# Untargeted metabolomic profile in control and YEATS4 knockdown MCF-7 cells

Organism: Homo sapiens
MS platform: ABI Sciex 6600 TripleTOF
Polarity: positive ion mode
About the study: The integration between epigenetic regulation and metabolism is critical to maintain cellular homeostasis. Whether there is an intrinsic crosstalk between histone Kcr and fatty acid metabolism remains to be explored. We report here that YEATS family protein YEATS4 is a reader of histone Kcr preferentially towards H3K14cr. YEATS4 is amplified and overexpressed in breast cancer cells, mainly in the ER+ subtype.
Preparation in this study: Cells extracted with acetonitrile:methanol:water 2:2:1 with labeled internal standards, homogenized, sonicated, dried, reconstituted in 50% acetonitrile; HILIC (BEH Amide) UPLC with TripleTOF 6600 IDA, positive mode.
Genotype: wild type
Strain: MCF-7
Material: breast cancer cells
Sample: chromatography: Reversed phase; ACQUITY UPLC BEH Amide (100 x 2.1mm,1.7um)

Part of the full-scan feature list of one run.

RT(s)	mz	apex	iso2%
238	506.112	2.1e3	-
238	346.059	2.0e3	-
238	497.120	1.6e3	-
238	262.085	1.6e3	-
238	412.140	1.6e3	-
238	85.030	7.5e3	-
238	249.087	3.4e3	-
238	320.025	3.1e3	-
238	392.046	2.8e3	-
238	403.087	1.9e3	-
238	425.086	1.9e3	-
238	250.083	1.6e3	-
238	451.118	1.6e3	-
238	663.481	1.5e3	-
238	401.049	1.5e3	-
239	286.046	7.0e3	-
239	286.983	5.0e3	-
239	214.961	4.4e3	-
239	208.177	3.7e3	-
239	395.129	3.7e3	-
239	180.985	2.8e3	-
239	414.970	2.5e3	-
239	417.113	2.4e3	-
239	444.980	1.6e3	-
239	758.253	1.3e3	-
240	146.065	8.6e3	-
240	192.093	3.7e3	-
240	240.997	3.7e3	-
240	217.114	2.7e3	-
240	83.000	2.6e3	-
240	338.983	2.0e3	-
240	325.058	1.6e3	-
240	252.180	4.1e3	-
240	274.985	2.2e3	-
240	145.080	1.4e3	-
241	170.017	1.2e4	-
241	149.027	7.4e3	-
241	268.117	2.6e3	-
241	126.026	2.2e3	-
241	265.069	2.1e3	-
241	90.057	1.6e3	-
241	155.049	1.3e3	-
242	266.085	1.6e3	-
242	104.110	4.4e3	-
242	276.059	3.3e3	-
242	337.122	2.4e3	-
243	319.165	1.1e4	-
243	260.063	1.1e4	-
243	214.100	1.1e4	-
243	222.105	9.2e3	-
243	320.130	7.0e3	-
243	432.255	6.8e3	-
243	504.189	6.6e3	-
243	342.183	6.3e3	-
243	416.278	6.1e3	19
243	345.200	5.6e3	-
243	293.167	4.2e3	-
243	385.680	4.0e3	-
243	302.666	3.4e3	-
243	374.153	3.4e3	-
243	377.689	3.1e3	-
243	305.149	3.0e3	-
243	318.149	2.8e3	-
243	585.325	2.6e3	-
243	623.288	2.6e3	-
243	462.217	2.4e3	-
243	229.094	2.0e3	-
243	770.353	1.9e3	-
243	195.105	1.8e3	-
243	487.195	1.8e3	-
243	451.232	1.7e3	-
243	402.673	1.7e3	-
243	110.074	1.6e3	-
243	176.072	1.5e3	-
243	450.261	1.5e3	-
243	470.702	1.4e3	-
244	304.174	1.4e4	-
244	361.179	1.1e4	5
244	174.045	8.0e3	-
244	204.094	6.1e3	-
244	410.069	4.4e3	-
244	186.082	3.4e3	-
244	527.191	3.3e3	-
244	453.156	3.3e3	-
244	473.222	3.0e3	-
244	138.059	2.9e3	-
244	426.043	2.5e3	-
244	237.115	2.5e3	-
244	348.066	2.1e3	-
244	514.248	1.9e3	24
244	466.241	1.8e3	-
244	530.227	1.6e3	-
244	488.212	1.6e3	-
244	338.159	1.4e3	-
244	605.171	6.0e3	14
244	130.101	2.8e3	-
244	343.161	2.7e3	-
244	70.067	2.1e3	-
244	321.638	1.8e3	-
244	168.071	1.8e3	-
244	423.174	1.4e3	-
244	387.189	1.3e3	-
245	399.126	6.6e3	-
245	252.597	3.6e3	-
245	382.081	3.5e3	-
245	357.122	3.3e3	-
245	383.149	1.9e3	-
245	423.178	1.5e3	-
246	312.073	2.4e3	-
247	139.102	3.0e3	-
247	83.000	2.7e3	-
247	286.986	1.8e3	-
248	159.118	1.2e4	-
248	245.068	2.1e3	-
248	369.127	1.9e3	-
248	72.082	1.4e3	-
249	219.142	4.7e3	-
249	104.060	1.5e3	-
250	246.104	2.0e3	-
250	136.066	6.4e3	-
250	229.164	5.0e3	-
250	117.051	2.2e3	-
251	204.040	5.0e3	-
251	214.961	3.4e3	-
251	286.045	2.9e3	-
251	495.257	2.6e3	-
251	338.981	2.3e3	-
251	180.985	2.2e3	-
251	362.037	2.1e3	-
251	351.100	1.3e3	-
252	186.014	2.5e3	-
252	414.971	1.8e3	-
253	317.115	2.5e3	-
253	245.188	4.9e3	-
253	270.213	4.9e3	-
253	148.119	3.3e3	-
253	337.123	1.8e3	-
253	350.124	1.6e3	-
254	69.072	1.1e4	-
254	319.166	1.1e4	-
254	323.137	8.9e3	-
254	207.214	8.0e3	-
254	399.126	6.9e3	-
254	504.189	4.4e3	-
254	770.355	3.1e3	-
254	623.286	2.5e3	-
254	318.149	2.3e3	-
254	244.611	2.2e3	-
254	466.240	1.7e3	-
254	476.219	1.7e3	-
254	369.103	1.6e3	-
254	586.329	1.5e3	-
254	276.192	1.4e3	-
254	699.276	1.3e3	-
254	170.055	1.1e4	-
254	235.605	1.1e4	-
254	214.100	9.8e3	-
254	361.179	8.1e3	-
254	432.254	6.0e3	-
254	342.184	5.8e3	-
254	416.276	5.7e3	22
254	285.176	5.7e3	-
254	345.200	4.1e3	-
254	293.167	3.8e3	-
254	301.658	3.8e3	-
254	385.678	3.7e3	-
254	377.690	2.5e3	-
254	454.227	2.3e3	-
254	383.148	1.9e3	-
254	514.246	1.6e3	-
254	195.104	1.6e3	-
254	320.631	1.6e3	-
254	601.304	1.4e3	-
254	530.227	1.4e3	-
254	366.703	1.3e3	-
254	470.708	1.3e3	-
255	247.210	2.8e3	-
255	305.149	2.1e3	-
255	359.200	1.5e3	-
256	257.156	8.6e3	-
256	389.174	7.4e3	-
256	558.223	5.4e3	11
256	103.798	5.1e3	-
256	216.061	4.3e3	-
256	373.198	3.4e3	-
256	235.173	3.2e3	-
256	375.157	2.3e3	-
256	542.243	2.0e3	-
256	117.736	1.5e3	-
256	184.103	8.9e3	-
256	477.195	7.2e3	-
256	60.082	3.7e3	-
256	259.077	3.4e3	-
256	90.057	3.0e3	-
256	411.156	3.0e3	-
256	646.245	2.8e3	-
256	299.102	2.7e3	-
256	487.147	2.5e3	-
256	234.071	2.0e3	-
256	276.085	1.5e3	-
256	400.131	1.5e3	-
256	423.161	1.5e3	-
256	279.615	1.4e3	-
256	734.266	1.3e3	-
256	416.069	1.3e3	-
257	331.216	2.3e3	-
257	249.052	1.8e3	-
257	592.212	1.8e3	-
257	111.007	1.6e3	-
258	167.095	4.5e3	-
258	180.984	2.9e3	-
258	239.111	2.2e3	-
258	433.114	2.0e3	-
258	229.095	1.4e3	-
259	252.061	1.0e4	-
259	312.072	3.3e3	-
259	286.039	3.1e3	-
259	338.981	3.1e3	-
259	236.083	2.3e3	-
259	362.036	2.2e3	-
259	178.093	1.9e3	-
259	346.059	1.8e3	-
259	260.969	1.5e3	-
259	327.023	1.5e3	-
259	486.046	1.4e3	-
260	328.051	1.2e4	-
260	315.186	9.7e3	-
260	204.041	4.3e3	-
260	245.189	2.9e3	-
260	287.104	2.6e3	-
260	410.055	2.1e3	-
260	298.003	1.7e3	-
260	242.000	1.5e3	-
260	334.067	1.3e3	-
260	240.130	1.3e4	-
260	300.141	3.2e3	-
260	141.043	2.3e3	-
260	256.105	1.6e3	-
261	144.106	9.8e3	-
261	217.485	7.9e3	-
261	205.093	3.8e3	-
261	242.995	1.9e3	-
261	523.148	1.5e3	-
261	265.068	1.5e3	-
261	504.003	1.5e3	-
261	824.222	1.5e3	-
262	229.041	1.1e4	-
262	346.009	9.3e3	-
262	359.051	6.7e3	-
262	262.541	4.5e3	-
262	274.985	2.6e3	-
262	419.063	2.2e3	-
262	401.106	1.8e3	-
262	405.149	1.5e3	-
262	338.591	1.3e3	-
262	550.159	1.3e3	-
262	353.098	1.0e4	-
262	232.058	8.9e3	-
262	102.058	8.8e3	-
262	270.018	8.0e3	-
262	524.073	6.6e3	-
262	506.117	5.9e3	30
262	417.084	4.9e3	-
262	341.094	4.2e3	-
262	246.056	4.1e3	-
262	435.043	3.8e3	-
262	201.166	3.7e3	-
262	202.051	3.4e3	-
262	330.029	3.2e3	-
262	303.133	3.0e3	-
262	100.938	2.5e3	-
262	206.023	2.4e3	-
262	254.040	2.2e3	-
262	190.006	2.2e3	-
262	451.068	2.2e3	-
262	540.106	2.0e3	-
262	349.998	1.7e3	-
263	148.047	5.8e3	-
263	375.077	3.8e3	-
263	303.995	2.7e3	-
263	253.562	2.6e3	-
263	347.066	2.5e3	-
263	488.159	2.1e3	-
263	522.146	1.8e3	-
263	143.060	1.8e3	-
263	61.012	1.8e3	-
263	106.053	1.6e3	-
263	244.584	2.7e3	-
263	175.125	1.7e3	-
263	260.064	1.5e3	-
264	124.028	1.3e4	-
264	532.312	1.9e3	-
265	274.150	2.7e3	-
266	240.996	8.3e3	18
266	189.130	2.7e3	-
266	282.131	2.5e3	-
266	159.002	7.2e3	-
266	157.022	6.0e3	-
266	122.085	3.6e3	-
266	486.046	1.7e3	-
266	287.102	1.4e3	-
266	235.605	1.3e3	-
267	330.074	1.2e4	-
267	146.086	4.5e3	-
268	414.970	4.3e3	-
268	83.000	3.9e3	-
268	246.142	3.6e3	-
268	412.188	2.5e3	-
268	410.056	2.2e3	-
268	329.055	1.7e3	-
268	260.967	1.6e3	-
269	338.981	4.0e3	-
269	162.081	3.0e3	-
269	545.315	1.6e3	-
269	398.992	1.5e3	-
269	130.053	1.4e3	-
269	323.002	1.3e3	-
269	180.082	7.6e3	-
269	138.070	6.6e3	-
269	139.054	6.4e3	-
269	214.961	5.7e3	-
270	260.170	3.1e3	-
270	172.949	1.4e3	-
270	242.158	1.3e3	-
271	215.146	1.1e4	-
271	136.066	5.0e3	-
271	180.985	3.3e3	-
271	228.077	2.1e3	-
271	274.176	1.8e3	-
272	198.983	1.8e3	-
272	269.123	1.4e3	-
272	268.113	1.4e3	-
272	547.310	2.7e3	-
272	155.086	2.2e3	-
273	183.049	5.2e3	-
273	536.291	1.6e3	-
274	141.070	6.5e3	-
274	123.059	5.9e3	-
274	295.075	4.0e3	-
274	569.294	2.8e3	-
274	245.981	2.6e3	-
274	286.187	1.5e3	-
275	321.971	2.9e3	-
275	335.120	1.5e3	-
276	270.020	1.4e4	-
276	1143.215	1.4e4	-
276	582.571	1.2e4	-
276	457.551	1.2e4	-
276	789.072	1.1e4	-
276	753.121	9.6e3	-
276	205.003	9.0e3	-
276	395.542	8.4e3	-
276	332.532	8.2e3	-
276	520.060	8.0e3	-
276	645.083	7.7e3	-
276	664.056	5.6e3	29
276	707.588	5.4e3	-
276	257.126	3.1e3	-
276	791.074	2.8e3	-
276	833.115	2.7e3	-
276	406.032	2.4e3	-
276	222.019	2.3e3	-
276	1081.700	2.0e3	-
276	418.009	1.4e3	-
276	274.017	1.4e3	-
276	1018.195	1.3e4	-
276	523.068	1.3e4	-
276	253.042	9.6e3	-
276	539.035	6.1e3	-
276	914.094	5.3e3	-
276	189.024	4.1e3	-
276	1023.149	3.5e3	-
276	507.165	3.4e3	-
276	525.065	3.0e3	-
276	648.084	2.9e3	-
276	772.102	2.6e3	-
276	632.186	2.1e3	-
276	125.646	2.0e3	-
276	531.050	1.5e3	-
276	1025.146	1.5e3	-
276	307.007	1.4e3	-
277	269.170	1.0e4	-
277	447.259	3.5e3	-
277	433.266	2.0e3	-
277	576.983	1.8e3	-
277	188.182	1.7e3	-
277	223.998	1.3e3	-
278	345.057	1.4e4	-
278	264.081	4.0e3	-
278	112.090	2.4e3	-
278	152.075	2.2e3	-
278	686.032	1.7e3	-
278	435.993	1.6e3	-
278	401.117	1.3e4	-
278	121.068	8.4e3	-
278	261.144	6.0e3	-
278	753.407	5.0e3	-
278	77.040	4.1e3	-
278	107.051	2.9e3	-
278	288.109	2.6e3	-
